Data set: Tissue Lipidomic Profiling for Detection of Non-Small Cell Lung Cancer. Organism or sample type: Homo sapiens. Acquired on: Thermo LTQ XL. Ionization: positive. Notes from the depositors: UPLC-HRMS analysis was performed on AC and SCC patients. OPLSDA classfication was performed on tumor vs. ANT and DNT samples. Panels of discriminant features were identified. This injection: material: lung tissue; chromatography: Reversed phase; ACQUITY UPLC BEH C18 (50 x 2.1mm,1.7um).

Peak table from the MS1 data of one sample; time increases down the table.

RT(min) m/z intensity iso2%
0.47 204.121 2.5e8 -
0.47 162.110 1.4e8 -
0.47 197.098 4.5e6 -
0.50 104.106 3.3e8 -
0.50 358.196 5.6e7 -
0.50 221.183 2.6e7 -
0.50 307.040 1.8e7 -
0.50 409.177 1.2e7 -
0.50 206.115 9.6e6 -
0.50 162.147 9.5e6 -
0.50 453.203 8.8e6 -
0.50 541.256 8.5e6 -
0.50 437.230 7.3e6 -
0.50 214.003 7.2e6 -
0.50 112.894 6.5e6 -
0.50 207.011 6.0e6 -
0.50 243.180 5.5e6 -
0.50 481.255 5.0e6 -
0.50 164.027 4.9e6 -
0.53 257.159 4.4e7 -
0.53 273.132 2.5e7 -
0.53 169.983 2.3e7 -
0.53 126.126 2.3e7 -
0.53 291.066 1.7e7 -
0.53 174.999 1.2e7 -
0.53 120.079 1.2e7 -
0.53 191.038 1.1e7 -
0.53 176.063 1.0e7 -
0.53 185.957 8.9e6 -
0.53 135.001 8.3e6 -
0.53 365.152 8.3e6 -
0.53 246.182 8.0e6 -
0.53 210.047 7.9e6 -
0.53 192.022 7.6e6 -
0.53 184.092 7.4e6 -
0.53 349.178 6.9e6 -
0.53 150.012 6.0e6 -
0.53 191.074 5.5e6 -
0.53 475.318 5.1e6 -
0.53 216.920 4.8e6 -
